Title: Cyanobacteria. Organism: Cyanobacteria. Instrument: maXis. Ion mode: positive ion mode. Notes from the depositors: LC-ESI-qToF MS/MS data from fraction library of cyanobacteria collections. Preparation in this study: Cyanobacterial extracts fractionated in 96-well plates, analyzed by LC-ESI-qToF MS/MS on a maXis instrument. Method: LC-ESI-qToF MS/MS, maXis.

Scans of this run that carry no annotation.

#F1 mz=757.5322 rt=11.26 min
mass=757.5431, height=100 | mass=755.8441, height=31 | mass=755.6714, height=12 | mass=755.4587, height=19 | mass=744.4724, height=9 | mass=685.6924, height=8 | mass=685.4787, height=9 | mass=488.3408, height=9 | mass=330.2055, height=10 | mass=229.2097, height=9

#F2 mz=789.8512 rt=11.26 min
mass=787.4570, height=28 | mass=785.5803, height=30 | mass=722.5744, height=29 | mass=682.4388, height=25 | mass=641.8254, height=25 | mass=635.0615, height=25 | mass=550.3830, height=27 | mass=407.2596, height=26 | mass=226.9518, height=100 | mass=158.9655, height=25

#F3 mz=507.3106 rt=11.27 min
mass=505.5150, height=46 | mass=505.3242, height=66 | mass=505.2864, height=41 | mass=504.8170, height=39 | mass=504.3228, height=39 | mass=470.3370, height=39 | mass=469.3289, height=72 | mass=441.2957, height=100 | mass=438.2509, height=41 | mass=437.2288, height=94

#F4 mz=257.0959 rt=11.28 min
mass=255.1832, height=61 | mass=255.1292, height=100 | mass=239.1519, height=88 | mass=189.0923, height=77 | mass=188.0482, height=68 | mass=159.0959, height=75 | mass=159.0683, height=86

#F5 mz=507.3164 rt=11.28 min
mass=507.3186, height=100 | mass=505.5177, height=16 | mass=505.2579, height=14 | mass=504.5124, height=15 | mass=469.3304, height=37 | mass=437.2335, height=18 | mass=421.2289, height=13 | mass=304.9851, height=16 | mass=302.1754, height=11 | mass=238.2540, height=13

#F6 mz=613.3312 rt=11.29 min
mass=613.3397, height=100 | mass=611.3622, height=9 | mass=610.8550, height=11 | mass=610.4786, height=11 | mass=610.3715, height=13 | mass=610.1960, height=10 | mass=576.3854, height=13 | mass=540.6513, height=9 | mass=469.3135, height=10 | mass=301.1833, height=9

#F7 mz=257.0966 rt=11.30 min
mass=257.0984, height=100 | mass=255.1992, height=5 | mass=255.1526, height=7 | mass=159.0949, height=6 | mass=123.0906, height=5 | mass=95.9702, height=5

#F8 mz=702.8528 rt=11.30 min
mass=700.4843, height=60 | mass=699.4776, height=97 | mass=636.4236, height=14 | mass=635.4073, height=13 | mass=520.5123, height=22 | mass=498.8976, height=16 | mass=430.9160, height=100 | mass=362.9271, height=31 | mass=226.9521, height=92 | mass=158.9634, height=22

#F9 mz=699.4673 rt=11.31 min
mass=697.2075, height=37 | mass=696.7203, height=39 | mass=636.4283, height=45 | mass=634.3895, height=50 | mass=498.8963, height=33 | mass=430.9108, height=88 | mass=362.9268, height=48 | mass=264.2676, height=32 | mass=226.9523, height=100 | mass=158.9645, height=65

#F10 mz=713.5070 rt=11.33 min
mass=713.5145, height=100 | mass=711.5522, height=7 | mass=711.4305, height=23 | mass=643.4353, height=6 | mass=605.3929, height=6 | mass=226.9499, height=8 | mass=219.9654, height=6 | mass=192.1095, height=8 | mass=170.0585, height=6 | mass=158.9626, height=8

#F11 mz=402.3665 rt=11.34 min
mass=399.2978, height=22 | mass=399.2424, height=30 | mass=359.2448, height=21 | mass=353.8144, height=26 | mass=265.9646, height=54 | mass=197.0764, height=21 | mass=150.0903, height=100 | mass=147.1268, height=25 | mass=132.0795, height=21 | mass=129.9835, height=22

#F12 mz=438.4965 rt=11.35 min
mass=438.5026, height=100 | mass=422.1053, height=2 | mass=321.7861, height=2 | mass=301.1818, height=2 | mass=242.2878, height=4 | mass=232.9782, height=4 | mass=214.2562, height=2 | mass=200.9510, height=2 | mass=184.1036, height=2 | mass=128.8469, height=2

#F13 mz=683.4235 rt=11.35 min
mass=683.4327, height=100 | mass=681.5692, height=8 | mass=681.4534, height=14 | mass=681.4006, height=14 | mass=680.4578, height=9 | mass=613.3390, height=17 | mass=557.6989, height=10 | mass=549.3544, height=13 | mass=358.7243, height=9 | mass=301.1904, height=9

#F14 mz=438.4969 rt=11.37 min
mass=436.3635, height=87 | mass=436.2701, height=88 | mass=393.3266, height=83 | mass=337.1457, height=82 | mass=322.8701, height=85 | mass=286.3096, height=80 | mass=265.9663, height=77 | mass=214.2561, height=88 | mass=194.0396, height=83 | mass=137.0966, height=100

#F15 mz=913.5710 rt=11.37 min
mass=913.5811, height=100 | mass=911.5813, height=5 | mass=686.3849, height=9 | mass=685.3776, height=11 | mass=631.3246, height=12 | mass=614.3328, height=6 | mass=515.2627, height=6 | mass=265.9668, height=7 | mass=226.9545, height=17 | mass=200.9565, height=5

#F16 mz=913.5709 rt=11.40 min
mass=770.8323, height=35 | mass=686.3624, height=39 | mass=685.3691, height=29 | mass=633.3199, height=34 | mass=632.3481, height=30 | mass=631.3279, height=100 | mass=608.8755, height=55 | mass=456.8801, height=32 | mass=226.9497, height=58 | mass=212.1543, height=30

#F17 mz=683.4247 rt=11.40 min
mass=683.4339, height=100 | mass=681.5862, height=6 | mass=681.4579, height=7 | mass=624.4079, height=8 | mass=623.8709, height=7 | mass=614.8856, height=7 | mass=598.8870, height=6 | mass=596.8723, height=7 | mass=420.2479, height=7 | mass=239.1550, height=6

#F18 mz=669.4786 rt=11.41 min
mass=667.3967, height=90 | mass=666.4428, height=55 | mass=503.3511, height=46 | mass=454.8955, height=43 | mass=430.9153, height=100 | mass=362.9235, height=71 | mass=311.2975, height=57 | mass=265.9644, height=80 | mass=226.9498, height=66 | mass=158.9667, height=46

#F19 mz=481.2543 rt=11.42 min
mass=479.2559, height=62 | mass=478.3730, height=26 | mass=478.2357, height=28 | mass=477.2853, height=28 | mass=443.3028, height=25 | mass=442.2968, height=46 | mass=441.2943, height=100 | mass=256.2682, height=28 | mass=242.2864, height=25 | mass=184.8902, height=26

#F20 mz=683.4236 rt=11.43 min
mass=683.4326, height=100 | mass=681.4157, height=11 | mass=680.4886, height=8 | mass=663.4547, height=11 | mass=630.8754, height=8 | mass=529.7988, height=8 | mass=383.0803, height=7 | mass=226.9507, height=15 | mass=158.9647, height=12 | mass=150.0941, height=7

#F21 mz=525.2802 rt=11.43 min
mass=523.5926, height=32 | mass=523.2877, height=26 | mass=523.0677, height=23 | mass=522.5928, height=99 | mass=522.5610, height=100 | mass=311.6946, height=18 | mass=270.3136, height=16 | mass=250.0083, height=16 | mass=144.0768, height=16 | mass=123.1149, height=17

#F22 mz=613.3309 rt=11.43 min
mass=613.3371, height=100 | mass=611.3596, height=11 | mass=610.6483, height=13 | mass=610.4033, height=12 | mass=610.1826, height=16 | mass=356.0689, height=18 | mass=355.0653, height=30 | mass=281.0446, height=18 | mass=267.0001, height=17 | mass=147.0616, height=16

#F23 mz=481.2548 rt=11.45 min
mass=479.4008, height=38 | mass=449.2589, height=34 | mass=442.3070, height=64 | mass=441.2935, height=100 | mass=419.2721, height=30 | mass=364.2224, height=34 | mass=297.1934, height=34 | mass=256.0648, height=33 | mass=227.1578, height=32 | mass=129.9835, height=33

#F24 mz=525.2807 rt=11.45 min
mass=525.2880, height=100 | mass=523.5953, height=13 | mass=522.5995, height=27 | mass=408.1960, height=9 | mass=388.8539, height=12 | mass=320.8564, height=13 | mass=284.2914, height=9 | mass=185.8902, height=9 | mass=137.1037, height=10 | mass=136.8964, height=8

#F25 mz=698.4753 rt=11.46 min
mass=696.9627, height=40 | mass=696.7159, height=52 | mass=696.4923, height=40 | mass=696.4601, height=60 | mass=685.4526, height=29 | mass=634.3998, height=33 | mass=566.8887, height=32 | mass=469.2746, height=44 | mass=362.9228, height=45 | mass=226.9504, height=100

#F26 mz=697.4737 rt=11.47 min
mass=695.5043, height=35 | mass=695.4025, height=31 | mass=694.4767, height=44 | mass=470.2808, height=43 | mass=469.2797, height=100 | mass=430.9131, height=64 | mass=422.8764, height=28 | mass=311.2918, height=26 | mass=226.9521, height=37 | mass=211.2058, height=29

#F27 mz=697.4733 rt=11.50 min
mass=695.3837, height=82 | mass=693.4684, height=61 | mass=469.2728, height=100 | mass=441.2423, height=92 | mass=430.9114, height=62 | mass=424.8994, height=73 | mass=314.2755, height=60 | mass=311.2918, height=72 | mass=244.0896, height=61 | mass=226.9491, height=76

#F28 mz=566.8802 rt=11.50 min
mass=565.3389, height=25 | mass=564.6483, height=30 | mass=525.4373, height=22 | mass=522.5596, height=24 | mass=431.9181, height=34 | mass=430.9139, height=33 | mass=362.9250, height=47 | mass=294.9424, height=36 | mass=226.9529, height=100 | mass=158.9648, height=77

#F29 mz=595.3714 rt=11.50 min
mass=551.3386, height=39 | mass=525.2763, height=80 | mass=459.2998, height=41 | mass=431.0251, height=36 | mass=283.3223, height=37 | mass=227.9624, height=73 | mass=226.9519, height=100 | mass=184.8929, height=41 | mass=175.0914, height=37 | mass=158.9614, height=83

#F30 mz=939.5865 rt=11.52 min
mass=777.5605, height=29 | mass=770.8544, height=37 | mass=760.1920, height=28 | mass=684.3585, height=27 | mass=683.3589, height=58 | mass=660.3608, height=43 | mass=659.3608, height=100 | mass=634.8779, height=36 | mass=253.0670, height=25 | mass=226.9530, height=76

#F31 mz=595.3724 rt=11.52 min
mass=595.3804, height=100 | mass=593.3693, height=12 | mass=525.2893, height=17 | mass=362.9257, height=17 | mass=313.2722, height=10 | mass=282.3182, height=8 | mass=254.2875, height=8 | mass=226.9526, height=15 | mass=200.9538, height=7 | mass=105.0734, height=8

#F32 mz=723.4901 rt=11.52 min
mass=721.4885, height=41 | mass=720.8197, height=63 | mass=719.8149, height=42 | mass=496.3030, height=36 | mass=470.2787, height=78 | mass=469.2784, height=100 | mass=442.2540, height=51 | mass=386.1990, height=40 | mass=326.8829, height=34 | mass=200.2012, height=37

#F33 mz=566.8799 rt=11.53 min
mass=565.3359, height=21 | mass=564.6220, height=24 | mass=527.3120, height=21 | mass=522.5555, height=17 | mass=430.9142, height=44 | mass=363.9223, height=17 | mass=362.9250, height=60 | mass=294.9410, height=23 | mass=226.9510, height=100 | mass=158.9636, height=50

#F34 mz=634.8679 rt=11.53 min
mass=570.3108, height=28 | mass=569.3145, height=27 | mass=495.9306, height=23 | mass=482.5304, height=21 | mass=430.9127, height=76 | mass=371.2028, height=22 | mass=362.9245, height=91 | mass=261.2728, height=21 | mass=226.9512, height=100 | mass=158.9659, height=60

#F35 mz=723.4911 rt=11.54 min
mass=723.5018, height=100 | mass=721.9796, height=6 | mass=685.4175, height=5 | mass=497.2990, height=7 | mass=496.2995, height=6 | mass=495.2907, height=15 | mass=470.2857, height=7 | mass=469.2767, height=13 | mass=441.2536, height=5 | mass=285.2392, height=6

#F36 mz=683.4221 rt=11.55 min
mass=681.5930, height=100 | mass=663.4324, height=52 | mass=616.4020, height=74 | mass=616.3279, height=51 | mass=613.3372, height=67 | mass=524.8263, height=56 | mass=281.1890, height=51 | mass=258.8400, height=55 | mass=239.0844, height=52 | mass=226.9527, height=53

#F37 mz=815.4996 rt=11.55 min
mass=813.8727, height=66 | mass=813.4897, height=83 | mass=812.6884, height=65 | mass=812.5371, height=69 | mass=583.8978, height=70 | mass=401.9431, height=66 | mass=255.1973, height=69 | mass=227.9625, height=100 | mass=184.8903, height=65 | mass=164.9243, height=76

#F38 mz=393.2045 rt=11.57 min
mass=393.2098, height=100 | mass=391.1992, height=10 | mass=391.1517, height=4 | mass=390.2541, height=5 | mass=349.8607, height=4 | mass=325.0612, height=4 | mass=277.2613, height=4 | mass=158.9672, height=6 | mass=142.0557, height=4 | mass=139.0730, height=4

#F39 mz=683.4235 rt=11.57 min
mass=681.4592, height=100 | mass=615.3568, height=48 | mass=613.3407, height=45 | mass=564.3884, height=50 | mass=563.3628, height=45 | mass=340.9574, height=50 | mass=274.1779, height=49 | mass=237.1587, height=50 | mass=226.9500, height=58 | mass=165.0170, height=45

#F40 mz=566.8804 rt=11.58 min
mass=565.3662, height=48 | mass=565.3370, height=33 | mass=520.5858, height=27 | mass=430.9107, height=46 | mass=362.9219, height=83 | mass=296.3329, height=33 | mass=294.9424, height=41 | mass=282.3116, height=44 | mass=226.9526, height=100 | mass=158.9648, height=79

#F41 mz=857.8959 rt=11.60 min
mass=857.8972, height=100 | mass=854.5731, height=53 | mass=504.3295, height=41 | mass=498.9179, height=49 | mass=441.2982, height=93 | mass=438.5116, height=53 | mass=430.9172, height=72 | mass=362.9251, height=54 | mass=226.9505, height=61 | mass=158.9656, height=67

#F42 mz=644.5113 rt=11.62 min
mass=642.4201, height=100 | mass=641.4100, height=95 | mass=533.8652, height=57 | mass=469.9217, height=54 | mass=363.1784, height=49 | mass=306.8921, height=43 | mass=284.8250, height=43 | mass=275.1969, height=48 | mass=235.0911, height=42 | mass=142.9418, height=79

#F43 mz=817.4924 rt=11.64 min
mass=815.5161, height=22 | mass=771.4985, height=5 | mass=752.5272, height=6 | mass=751.5214, height=16 | mass=750.5220, height=40 | mass=749.5175, height=100 | mass=521.3082, height=6 | mass=470.2842, height=5 | mass=469.2769, height=12 | mass=285.2464, height=6

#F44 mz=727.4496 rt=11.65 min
mass=727.4600, height=100 | mass=725.4966, height=12 | mass=686.4375, height=22 | mass=685.4249, height=11 | mass=657.3759, height=10 | mass=592.8022, height=10 | mass=547.4623, height=9 | mass=337.2659, height=11 | mass=285.2402, height=10 | mass=226.9503, height=18

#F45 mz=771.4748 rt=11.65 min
mass=771.4844, height=100 | mass=769.5218, height=15 | mass=759.4948, height=10 | mass=634.8635, height=11 | mass=498.8982, height=24 | mass=364.2563, height=10 | mass=362.9280, height=16 | mass=226.9521, height=35 | mass=208.1352, height=10 | mass=158.9661, height=14

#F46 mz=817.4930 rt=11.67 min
mass=815.5123, height=13 | mass=813.8770, height=3 | mass=772.5057, height=4 | mass=771.5009, height=4 | mass=751.5238, height=13 | mass=750.5201, height=36 | mass=749.5165, height=100 | mass=521.3066, height=5 | mass=470.2844, height=3 | mass=469.2738, height=14

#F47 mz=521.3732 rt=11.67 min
mass=519.8441, height=57 | mass=519.3079, height=100 | mass=518.8654, height=72 | mass=518.3774, height=90 | mass=367.2521, height=57 | mass=356.2855, height=69 | mass=329.0960, height=62 | mass=264.2603, height=57 | mass=245.0046, height=58 | mass=184.8885, height=72

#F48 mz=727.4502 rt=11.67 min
mass=727.4574, height=100 | mass=725.4911, height=8 | mass=724.5083, height=6 | mass=723.4868, height=6 | mass=685.4271, height=8 | mass=657.3737, height=7 | mass=420.8792, height=7 | mass=337.2681, height=7 | mass=285.2438, height=14 | mass=158.9620, height=6

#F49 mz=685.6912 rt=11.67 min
mass=683.4319, height=100 | mass=681.5945, height=5 | mass=648.9233, height=6 | mass=626.7476, height=6 | mass=563.3832, height=5 | mass=483.7946, height=6 | mass=395.2395, height=7 | mass=355.0710, height=7 | mass=288.1906, height=6 | mass=173.0773, height=5

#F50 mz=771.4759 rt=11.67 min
mass=771.4863, height=100 | mass=723.3662, height=13 | mass=701.3912, height=13 | mass=566.8894, height=18 | mass=498.9006, height=18 | mass=430.9118, height=23 | mass=362.9261, height=16 | mass=337.2729, height=13 | mass=285.2438, height=18 | mass=226.9511, height=44

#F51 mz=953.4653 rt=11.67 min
mass=951.6583, height=9 | mass=907.4733, height=17 | mass=771.4788, height=11 | mass=751.5217, height=18 | mass=750.5164, height=46 | mass=749.5175, height=100 | mass=510.2778, height=9 | mass=470.2811, height=12 | mass=320.2169, height=8 | mass=226.9509, height=14

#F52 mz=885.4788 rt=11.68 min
mass=836.8850, height=5 | mass=815.5005, height=6 | mass=751.5143, height=16 | mass=750.5195, height=69 | mass=749.5167, height=100 | mass=521.2971, height=9 | mass=469.2746, height=19 | mass=452.5469, height=5 | mass=430.9135, height=7 | mass=158.9629, height=6

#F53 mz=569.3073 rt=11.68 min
mass=569.3145, height=100 | mass=567.6196, height=20 | mass=548.4757, height=13 | mass=530.5193, height=14 | mass=522.5591, height=14 | mass=430.9127, height=17 | mass=362.9293, height=37 | mass=338.2797, height=26 | mass=226.9506, height=58 | mass=158.9646, height=24

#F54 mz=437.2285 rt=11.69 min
mass=435.2265, height=86 | mass=434.2490, height=98 | mass=394.3303, height=96 | mass=321.8707, height=98 | mass=302.9928, height=96 | mass=286.3098, height=84 | mass=276.1060, height=100 | mass=250.7517, height=89 | mass=199.1635, height=84 | mass=184.8876, height=88

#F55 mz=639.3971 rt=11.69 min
mass=639.4064, height=100 | mass=637.4086, height=12 | mass=636.4090, height=8 | mass=574.4953, height=8 | mass=569.3107, height=10 | mass=553.2988, height=10 | mass=510.3686, height=7 | mass=301.1680, height=7 | mass=226.9516, height=7 | mass=158.9620, height=9

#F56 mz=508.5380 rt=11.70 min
mass=506.5207, height=68 | mass=505.3182, height=77 | mass=469.3216, height=90 | mass=466.4955, height=68 | mass=441.2916, height=64 | mass=438.2372, height=96 | mass=437.2412, height=82 | mass=340.3623, height=55 | mass=284.2957, height=74 | mass=256.2584, height=100

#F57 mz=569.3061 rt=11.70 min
mass=569.3140, height=100 | mass=567.3286, height=13 | mass=566.6233, height=15 | mass=566.3555, height=14 | mass=430.9128, height=24 | mass=363.9389, height=15 | mass=362.9262, height=49 | mass=294.9349, height=13 | mass=265.9601, height=14 | mass=226.9511, height=28

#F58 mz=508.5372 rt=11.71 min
mass=506.5245, height=100 | mass=506.3082, height=48 | mass=441.3020, height=88 | mass=437.2320, height=40 | mass=284.2948, height=52 | mass=265.9651, height=38 | mass=257.2648, height=35 | mass=256.2670, height=84 | mass=232.1253, height=36 | mass=102.0937, height=65

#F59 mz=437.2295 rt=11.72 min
mass=437.2359, height=100 | mass=435.2213, height=6 | mass=434.2891, height=6 | mass=434.1176, height=7 | mass=390.8481, height=7 | mass=302.1895, height=8 | mass=301.1766, height=12 | mass=255.2724, height=6 | mass=236.9871, height=6 | mass=199.0933, height=7

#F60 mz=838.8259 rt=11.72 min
mass=784.2618, height=13 | mass=771.4780, height=14 | mass=702.0181, height=13 | mass=613.4755, height=12 | mass=566.8887, height=13 | mass=430.9188, height=29 | mass=362.9265, height=32 | mass=294.9408, height=14 | mass=226.9505, height=100 | mass=173.0774, height=19
